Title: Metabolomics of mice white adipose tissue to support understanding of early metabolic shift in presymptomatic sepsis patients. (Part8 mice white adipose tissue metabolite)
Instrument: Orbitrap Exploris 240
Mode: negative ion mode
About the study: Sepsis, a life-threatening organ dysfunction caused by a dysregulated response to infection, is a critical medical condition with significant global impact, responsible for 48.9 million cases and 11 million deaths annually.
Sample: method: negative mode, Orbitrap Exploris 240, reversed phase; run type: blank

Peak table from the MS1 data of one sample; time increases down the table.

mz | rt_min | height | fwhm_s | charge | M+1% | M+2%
147.942 | 14.60 | 3.1e4 | 7 | - | - | -
261.881 | 14.60 | 3.1e4 | 27 | - | - | -
306.908 | 14.60 | 3.0e4 | 22 | - | - | -
187.873 | 14.60 | 2.9e4 | 6 | - | - | -
367.877 | 14.60 | 2.5e4 | 13 | - | - | -
117.000 | 14.60 | 2.4e4 | 7 | - | - | -
221.842 | 14.60 | 2.3e4 | 9 | - | - | -
557.871 | 14.61 | 4.1e4 | 7 | - | - | -
302.874 | 14.61 | 3.7e4 | 22 | - | - | -
624.754 | 14.61 | 3.6e4 | 25 | - | - | -
262.888 | 14.61 | 3.6e4 | 18 | - | - | -
260.902 | 14.61 | 3.3e4 | 30 | - | - | -
466.796 | 14.61 | 3.2e4 | 12 | - | - | -
333.864 | 14.61 | 3.2e4 | 24 | - | - | -
463.891 | 14.61 | 3.1e4 | 13 | - | - | -
624.707 | 14.61 | 2.9e4 | 13 | - | - | -
228.897 | 14.62 | 3.3e4 | 5 | - | - | -
328.891 | 14.62 | 3.2e4 | 24 | - | - | -
398.887 | 14.62 | 2.8e4 | 11 | - | - | -
488.780 | 14.62 | 2.7e4 | 5 | - | - | -
178.961 | 14.64 | 3.2e4 | 4 | - | - | -
343.893 | 14.64 | 3.1e4 | 13 | - | - | -
679.705 | 14.64 | 2.6e4 | 8 | - | - | -
330.899 | 14.65 | 4.1e4 | 16 | - | - | -
518.831 | 14.65 | 4.0e4 | 7 | - | - | -
553.875 | 14.65 | 3.7e4 | 5 | - | - | -
748.724 | 14.65 | 3.6e4 | 6 | - | - | -
262.858 | 14.65 | 3.2e4 | 6 | - | - | -
462.878 | 14.66 | 6.6e4 | 23 | - | - | -
482.811 | 14.66 | 3.6e4 | 9 | - | - | -
157.863 | 14.66 | 3.5e4 | 22 | - | - | -
594.838 | 14.66 | 3.4e4 | 24 | - | - | -
309.857 | 14.66 | 3.3e4 | 20 | - | - | -
134.875 | 14.66 | 3.2e4 | 7 | - | - | -
173.876 | 14.66 | 2.9e4 | 11 | - | - | -
181.908 | 14.66 | 2.9e4 | 9 | - | - | -
530.792 | 14.66 | 2.6e4 | 7 | - | - | -
562.779 | 14.66 | 2.6e4 | 7 | - | - | -
209.919 | 14.67 | 4.8e4 | 11 | - | - | -
455.787 | 14.67 | 3.1e4 | 5 | - | - | -
174.952 | 14.68 | 3.1e4 | 9 | - | - | -
778.713 | 14.68 | 2.9e4 | 10 | - | - | -
617.767 | 14.68 | 2.9e4 | 13 | - | - | -
142.929 | 14.68 | 2.7e4 | 8 | - | - | -
130.939 | 14.68 | 2.6e4 | 4 | - | - | -
539.826 | 14.70 | 3.9e4 | 16 | - | - | -
218.868 | 14.70 | 3.3e4 | 7 | - | - | -
257.920 | 14.71 | 4.1e4 | 54 | - | - | -
369.877 | 14.71 | 2.9e4 | 5 | - | - | -
619.767 | 14.72 | 4.1e4 | 27 | - | - | -
314.848 | 14.72 | 2.9e4 | 11 | - | - | -
258.890 | 14.72 | 2.8e4 | 5 | - | - | -
189.940 | 14.72 | 2.7e4 | 6 | - | - | -
155.897 | 14.73 | 3.8e4 | 58 | - | - | -
246.908 | 14.73 | 3.7e4 | 20 | - | - | -
146.898 | 14.73 | 3.0e4 | 5 | - | - | -
414.851 | 14.73 | 2.9e4 | 13 | - | - | -
134.988 | 14.73 | 2.8e4 | 11 | - | - | -
417.849 | 14.74 | 3.7e4 | 11 | - | - | -
136.906 | 14.74 | 3.0e4 | 22 | - | - | -
678.797 | 14.74 | 3.0e4 | 5 | - | - | -
102.957 | 14.74 | 2.7e4 | 5 | - | - | -
517.779 | 14.74 | 2.7e4 | 7 | - | - | -
602.765 | 14.74 | 2.6e4 | 9 | - | - | -
299.825 | 14.74 | 2.5e4 | 12 | - | - | -
318.872 | 14.75 | 3.1e4 | 5 | - | - | -
159.878 | 14.75 | 2.8e4 | 4 | - | - | -
319.890 | 14.76 | 3.2e4 | 16 | - | - | -
241.914 | 14.77 | 5.8e4 | 17 | - | - | -
216.870 | 14.77 | 3.7e4 | 7 | - | - | -
141.936 | 14.77 | 2.6e4 | 7 | - | - | -
318.891 | 14.78 | 3.7e4 | 7 | - | - | -
330.826 | 14.78 | 2.8e4 | 5 | - | - | -
402.851 | 14.78 | 2.6e4 | 5 | - | - | -
209.928 | 14.78 | 2.4e4 | 11 | - | - | -
114.949 | 14.79 | 3.1e4 | 8 | - | - | -
598.854 | 14.80 | 4.9e4 | 62 | - | - | -
793.691 | 14.80 | 3.4e4 | 25 | - | - | -
260.981 | 14.80 | 3.0e4 | 6 | - | - | -
100.953 | 14.80 | 2.8e4 | 9 | - | - | -
611.718 | 14.80 | 2.7e4 | 8 | - | - | -
527.808 | 14.80 | 2.7e4 | 10 | - | - | -
402.867 | 14.80 | 2.6e4 | 9 | - | - | -
667.706 | 14.80 | 2.4e4 | 5 | - | - | -
204.974 | 14.82 | 3.5e4 | 20 | - | - | -
306.908 | 14.82 | 3.3e4 | 10 | - | - | -
321.872 | 14.82 | 3.1e4 | 8 | - | - | -
262.859 | 14.82 | 3.0e4 | 4 | - | - | -
337.876 | 14.82 | 2.8e4 | 15 | - | - | -
173.876 | 14.83 | 3.2e4 | 11 | - | - | -
202.929 | 14.83 | 3.2e4 | 36 | - | - | -
350.858 | 14.84 | 3.7e4 | 8 | - | - | -
526.774 | 14.84 | 2.9e4 | 6 | - | - | -
259.872 | 14.85 | 3.3e4 | 7 | - | - | -
477.778 | 14.85 | 3.0e4 | 5 | - | - | -
304.915 | 14.86 | 4.5e4 | 10 | - | - | -
262.888 | 14.86 | 2.7e4 | 3 | - | - | -
320.833 | 14.86 | 2.7e4 | 6 | - | - | -
258.890 | 14.87 | 3.5e4 | 4 | - | - | -
208.977 | 14.87 | 2.8e4 | 7 | - | - | -
186.853 | 14.88 | 3.0e4 | 6 | - | - | -
159.878 | 14.88 | 2.9e4 | 6 | - | - | -
539.826 | 14.88 | 2.6e4 | 5 | - | - | -
344.864 | 14.90 | 2.7e4 | 7 | - | - | -
167.923 | 14.90 | 2.7e4 | 5 | - | - | -
218.869 | 14.90 | 2.6e4 | 5 | - | - | -
187.098 | 14.93 | 3.3e4 | 17 | - | - | -
744.047 | 14.93 | 3.0e4 | 6 | - | - | -
171.947 | 14.94 | 4.3e4 | 13 | - | - | -
195.855 | 14.94 | 4.0e4 | 6 | - | - | -
455.786 | 14.95 | 2.8e4 | 5 | - | - | -
507.876 | 14.96 | 3.2e4 | 10 | - | - | -
